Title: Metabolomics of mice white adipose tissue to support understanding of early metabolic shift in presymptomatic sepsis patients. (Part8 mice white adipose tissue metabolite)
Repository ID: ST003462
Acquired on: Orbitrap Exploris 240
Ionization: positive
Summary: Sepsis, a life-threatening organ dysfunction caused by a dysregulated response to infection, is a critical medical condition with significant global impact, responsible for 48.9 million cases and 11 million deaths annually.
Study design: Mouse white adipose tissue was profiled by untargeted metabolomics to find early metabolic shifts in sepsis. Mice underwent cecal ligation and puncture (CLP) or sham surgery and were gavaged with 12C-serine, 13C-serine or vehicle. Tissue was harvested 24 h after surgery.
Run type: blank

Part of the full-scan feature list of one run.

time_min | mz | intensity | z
0.06 | 270.279 | 2.4e4 | -
0.07 | 241.216 | 2.7e4 | -
0.07 | 117.055 | 2.4e4 | -
0.07 | 76.076 | 2.1e4 | -
0.08 | 127.087 | 2.8e4 | -
0.08 | 172.133 | 2.4e4 | -
0.08 | 347.818 | 2.3e4 | -
0.08 | 420.319 | 2.2e4 | -
0.09 | 446.852 | 4.0e4 | -
0.09 | 376.820 | 3.1e4 | -
0.09 | 172.141 | 2.3e4 | -
0.09 | 182.009 | 2.1e4 | -
0.10 | 476.817 | 4.3e4 | -
0.10 | 386.135 | 3.0e4 | -
0.10 | 394.831 | 2.2e4 | -
0.10 | 481.854 | 2.1e4 | -
0.12 | 485.811 | 7.2e4 | -
0.12 | 499.828 | 4.2e4 | -
0.12 | 294.920 | 4.2e4 | -
0.12 | 125.071 | 2.4e4 | -
0.12 | 129.102 | 2.2e4 | -
0.12 | 147.092 | 2.2e4 | -
0.13 | 134.959 | 2.9e4 | -
0.13 | 498.844 | 2.3e4 | -
0.14 | 118.979 | 9.9e4 | -
0.14 | 136.990 | 5.1e4 | -
0.14 | 177.993 | 3.6e4 | -
0.14 | 149.985 | 3.3e4 | -
0.14 | 296.899 | 2.6e4 | -
0.14 | 262.916 | 2.6e4 | -
0.14 | 146.974 | 2.6e4 | -
0.15 | 104.963 | 3.1e5 | -
0.15 | 119.959 | 1.9e5 | -
0.15 | 88.968 | 1.8e5 | -
0.15 | 130.963 | 1.1e5 | -
0.15 | 103.979 | 7.1e4 | -
0.15 | 159.982 | 6.4e4 | -
0.15 | 467.801 | 6.2e4 | -
0.15 | 148.973 | 4.7e4 | -
0.15 | 122.974 | 4.2e4 | -
0.15 | 100.932 | 3.9e4 | -
0.15 | 127.956 | 2.8e4 | -
0.15 | 485.830 | 2.5e4 | -
0.15 | 81.053 | 2.5e4 | -
0.15 | 151.969 | 2.3e4 | -
0.15 | 175.026 | 2.2e4 | -
0.15 | 355.288 | 2.2e4 | -
0.15 | 328.321 | 2.1e4 | -
0.16 | 191.972 | 3.5e5 | -
0.16 | 308.900 | 9.4e4 | -
0.16 | 278.889 | 7.9e4 | -
0.16 | 90.055 | 5.9e4 | -
0.16 | 149.972 | 5.1e4 | -
0.16 | 133.959 | 4.7e4 | -
0.16 | 144.983 | 4.4e4 | -
0.16 | 133.962 | 4.2e4 | -
0.16 | 262.878 | 3.9e4 | -
0.16 | 131.951 | 3.3e4 | -
0.16 | 201.123 | 2.6e4 | -
0.16 | 163.964 | 2.4e4 | -
0.16 | 85.048 | 2.1e4 | -
0.16 | 290.926 | 2.1e4 | -
0.17 | 79.956 | 4.5e5 | -
0.17 | 281.912 | 7.1e4 | -
0.17 | 265.889 | 5.1e4 | -
0.17 | 145.967 | 4.3e4 | -
0.17 | 192.972 | 3.9e4 | -
0.17 | 139.965 | 3.4e4 | -
0.17 | 77.965 | 2.9e4 | -
0.17 | 190.988 | 2.5e4 | -
0.17 | 378.813 | 2.4e4 | -
0.17 | 158.974 | 2.3e4 | -
0.17 | 121.990 | 2.2e4 | -
0.19 | 96.982 | 2.2e5 | -
0.19 | 97.966 | 1.1e5 | -
0.19 | 99.964 | 4.4e4 | -
0.19 | 151.985 | 2.3e4 | -
0.19 | 495.742 | 2.0e4 | -
0.20 | 81.954 | 1.9e5 | -
0.20 | 665.287 | 3.6e4 | -
0.20 | 167.972 | 2.8e4 | -
0.20 | 488.659 | 2.5e4 | -
0.21 | 173.029 | 2.6e5 | -
0.21 | 403.860 | 8.6e4 | -
0.21 | 121.954 | 8.2e4 | -
0.21 | 415.845 | 5.1e4 | -
0.21 | 660.308 | 4.0e4 | -
0.21 | 243.123 | 2.6e4 | -
0.21 | 172.033 | 2.5e4 | -
0.21 | 205.086 | 2.4e4 | -
0.21 | 223.046 | 2.3e4 | -
0.22 | 98.980 | 9.7e4 | -
0.22 | 158.017 | 7.9e4 | -
0.22 | 418.841 | 3.1e4 | -
0.22 | 111.982 | 2.6e4 | -
0.22 | 253.216 | 2.2e4 | -
0.23 | 433.818 | 9.0e4 | 1
0.23 | 450.846 | 3.1e4 | -
0.23 | 171.033 | 2.8e4 | -
0.23 | 100.039 | 2.3e4 | -
0.23 | 267.885 | 2.2e4 | -
0.23 | 197.128 | 2.1e4 | -
0.24 | 664.785 | 3.8e4 | -
0.24 | 416.844 | 2.3e4 | -
0.26 | 417.840 | 1.4e5 | -
0.26 | 161.010 | 5.9e4 | -
0.26 | 220.118 | 2.6e4 | -
0.27 | 160.013 | 5.7e4 | -
0.27 | 448.846 | 3.2e4 | -
0.27 | 143.082 | 2.1e4 | -
0.28 | 114.066 | 9.1e4 | -
0.28 | 157.018 | 8.6e4 | -
0.29 | 258.901 | 8.6e4 | -
0.29 | 111.055 | 3.1e4 | -
0.29 | 268.104 | 2.5e4 | -
0.31 | 431.819 | 4.4e5 | 1
0.31 | 429.824 | 1.2e5 | -
0.31 | 297.102 | 2.9e4 | -
0.31 | 160.017 | 2.4e4 | -
0.34 | 271.909 | 3.1e4 | -
0.34 | 435.814 | 2.9e4 | -
0.36 | 430.823 | 6.9e4 | -
0.36 | 300.290 | 2.5e4 | -
0.36 | 102.971 | 2.2e4 | -
0.36 | 256.906 | 2.1e4 | -
0.37 | 399.804 | 3.7e4 | -
0.37 | 420.810 | 3.1e4 | -
0.39 | 124.059 | 3.1e4 | -
0.39 | 416.816 | 3.0e4 | -
0.40 | 398.805 | 5.3e4 | -
0.40 | 97.048 | 2.1e4 | -
0.41 | 400.800 | 2.0e5 | -
0.43 | 158.029 | 6.4e4 | -
0.43 | 217.100 | 2.2e4 | -
0.43 | 102.972 | 2.1e4 | -
0.46 | 131.070 | 2.3e4 | -
0.48 | 466.819 | 3.1e4 | -
0.48 | 402.799 | 2.6e4 | -
0.49 | 418.811 | 1.0e5 | -
0.51 | 257.917 | 3.2e4 | -
0.52 | 472.731 | 2.0e4 | -
0.53 | 154.982 | 4.8e4 | -
0.53 | 204.089 | 2.3e4 | -
0.56 | 401.802 | 3.9e4 | -
0.58 | 479.853 | 3.0e4 | -
0.58 | 102.972 | 2.9e4 | -
0.58 | 104.951 | 2.3e4 | -
0.59 | 482.835 | 6.3e4 | -
0.59 | 488.822 | 3.0e4 | -
0.59 | 465.807 | 2.7e4 | -
0.59 | 267.896 | 2.4e4 | -
0.60 | 505.830 | 4.9e4 | -
0.61 | 461.830 | 4.7e4 | -
0.61 | 295.891 | 4.6e4 | -
0.61 | 445.798 | 3.5e4 | -
0.61 | 170.997 | 2.6e4 | -
0.63 | 462.825 | 2.9e5 | -
0.63 | 148.977 | 1.9e5 | -
0.63 | 118.966 | 1.5e5 | -
0.63 | 480.836 | 1.1e5 | -
0.63 | 172.008 | 2.6e4 | -
0.63 | 260.878 | 2.3e4 | -
0.64 | 464.825 | 5.5e4 | -
0.65 | 172.992 | 1.9e5 | -
0.65 | 460.830 | 7.3e4 | -
0.66 | 463.827 | 5.5e4 | -
0.66 | 439.785 | 2.5e4 | -
0.70 | 277.881 | 2.2e4 | -
0.71 | 422.804 | 3.6e4 | -
0.71 | 283.900 | 2.4e4 | -
0.71 | 102.972 | 2.4e4 | -
0.72 | 389.808 | 2.1e4 | -
0.76 | 171.996 | 2.5e4 | -
0.78 | 363.790 | 6.0e4 | -
0.82 | 463.808 | 6.8e4 | -
0.82 | 116.962 | 4.0e4 | -
0.84 | 90.971 | 1.1e5 | -
0.84 | 478.840 | 2.7e4 | -
0.88 | 464.722 | 4.9e4 | -
0.88 | 184.073 | 2.5e4 | -
0.89 | 470.811 | 5.1e4 | -
0.91 | 484.828 | 1.1e5 | -
0.92 | 129.139 | 1.1e5 | -
0.92 | 125.071 | 2.5e4 | -
0.96 | 267.885 | 2.3e4 | -
0.97 | 160.181 | 3.7e4 | -
0.97 | 294.908 | 3.7e4 | -
0.99 | 134.003 | 2.1e4 | -
1.00 | 447.836 | 2.3e4 | -
1.02 | 248.901 | 2.9e5 | -
1.02 | 148.977 | 2.3e5 | -
1.02 | 102.970 | 1.8e5 | -
1.02 | 130.965 | 1.7e5 | -
1.02 | 116.986 | 8.8e4 | -
1.02 | 230.890 | 8.4e4 | -
1.02 | 266.911 | 6.2e4 | -
1.02 | 120.957 | 6.0e4 | -
1.02 | 376.820 | 4.4e4 | -
1.02 | 166.987 | 3.6e4 | -
1.02 | 266.887 | 3.5e4 | -
